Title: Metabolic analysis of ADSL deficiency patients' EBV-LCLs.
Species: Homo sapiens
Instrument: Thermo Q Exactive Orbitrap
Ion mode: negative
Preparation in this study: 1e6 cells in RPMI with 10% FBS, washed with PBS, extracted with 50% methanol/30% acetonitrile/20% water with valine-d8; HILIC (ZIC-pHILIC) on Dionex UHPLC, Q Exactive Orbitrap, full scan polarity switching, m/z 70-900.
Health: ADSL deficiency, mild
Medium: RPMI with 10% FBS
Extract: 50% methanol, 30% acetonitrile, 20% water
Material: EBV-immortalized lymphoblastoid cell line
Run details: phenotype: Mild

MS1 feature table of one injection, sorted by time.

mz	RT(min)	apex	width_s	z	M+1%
272.922	8.66	7.1e4	72	-	-
352.038	8.66	6.3e4	15	-	-
160.061	8.66	5.8e4	29	-	-
154.947	8.68	5.8e5	101	-	-
162.960	8.68	5.2e5	111	-	-
115.040	8.68	4.6e5	62	-	-
76.970	8.68	3.6e5	25	-	-
142.917	8.68	1.5e5	103	-	-
313.931	8.68	1.2e5	93	-	-
72.993	8.68	6.2e4	19	-	-
228.932	8.70	4.8e5	109	-	-
73.030	8.70	4.7e5	25	-	-
334.897	8.70	1.8e5	107	-	-
310.902	8.70	9.0e4	82	-	-
222.915	8.70	6.2e4	56	-	-
202.072	8.70	5.3e4	40	-	-
139.051	8.70	5.1e4	20	-	-
173.957	8.72	4.3e5	100	-	-
96.977	8.72	3.8e5	124	-	-
114.902	8.74	7.5e4	85	-	-
178.815	8.76	3.6e5	152	-	-
235.954	8.76	2.2e5	105	-	-
166.957	8.76	1.6e5	121	-	-
219.164	8.76	1.2e5	15	-	-
219.208	8.76	6.8e4	20	-	-
283.078	8.76	6.0e4	42	-	-
94.990	8.76	5.3e4	32	-	-
221.067	8.76	5.3e4	28	-	-
321.002	8.76	5.2e4	28	-	-
220.767	8.76	5.1e4	57	-	-
184.968	8.78	2.8e5	116	-	-
275.054	8.78	6.7e4	29	-	-
94.993	8.78	6.5e4	16	-	-
118.051	8.80	6.0e5	5	-	-
167.058	8.80	2.3e5	215	-	-
302.073	8.80	1.5e5	23	-	-
400.868	8.80	1.3e5	92	-	-
224.763	8.80	9.0e4	61	-	-
84.991	8.80	6.6e4	108	-	-
319.004	8.80	6.6e4	25	-	-
232.925	8.83	5.6e5	100	-	-
294.904	8.83	2.0e5	96	-	-
114.936	8.83	1.1e5	55	-	-
233.924	8.83	1.0e5	92	-	-
134.973	8.83	8.1e4	90	-	-
219.144	8.83	6.2e4	6	-	-
94.971	8.83	5.1e4	13	-	-
156.943	8.85	9.6e4	101	-	-
174.962	8.85	6.9e4	93	-	-
217.030	8.85	5.4e4	21	-	-
224.916	8.85	5.1e4	30	-	-
206.950	8.87	1.3e5	109	-	-
219.186	8.87	1.1e5	13	-	-
155.947	8.87	7.6e4	19	-	-
234.922	8.87	6.0e4	101	-	-
124.007	8.89	4.0e5	4	-	-
239.077	8.89	7.5e4	35	-	-
214.071	8.89	7.2e4	44	-	-
73.030	8.91	4.9e5	26	-	-
80.012	8.91	3.8e5	111	-	-
211.001	8.91	2.2e5	16	-	-
94.993	8.91	7.9e4	16	-	-
258.982	8.93	9.9e4	28	-	-
260.980	8.93	9.9e4	23	-	-
203.029	8.95	1.7e5	13	-	-
219.167	8.95	8.8e4	19	-	-
193.087	8.95	5.3e4	20	-	-
215.033	8.97	1.5e5	23	-	-
202.033	8.97	9.1e4	15	-	-
285.990	8.97	7.6e4	10	-	-
76.970	8.99	3.7e5	24	-	-
158.043	8.99	1.9e5	13	-	-
242.052	8.99	1.0e5	30	-	-
245.997	8.99	9.4e4	11	-	-
358.136	8.99	7.5e4	15	-	-
208.098	8.99	5.7e4	54	-	-
298.115	9.01	5.7e5	14	1	11
259.091	9.01	3.0e5	10	-	-
124.040	9.01	1.2e5	135	-	-
72.009	9.01	1.2e5	19	-	-
153.056	9.01	5.3e4	24	-	-
126.003	9.04	5.5e5	5	-	-
87.009	9.04	2.7e5	86	-	-
293.016	9.04	1.0e5	14	-	-
93.019	9.04	9.9e4	130	-	-
383.115	9.04	8.2e4	14	-	-
265.048	9.06	3.3e5	10	-	-
328.125	9.06	1.1e5	11	-	-
369.994	9.06	1.1e5	14	-	-
335.936	9.06	1.0e5	11	-	-
110.000	9.06	9.9e4	42	-	-
375.929	9.06	6.3e4	10	-	-
180.025	9.06	6.0e4	11	-	-
125.900	9.08	3.3e5	35	-	-
378.098	9.08	1.0e5	23	-	-
207.087	9.08	6.2e4	19	-	-
339.142	9.08	6.2e4	14	-	-
294.013	9.08	6.1e4	11	-	-
124.002	9.10	2.7e5	10	-	-
79.956	9.10	9.1e4	10	-	-
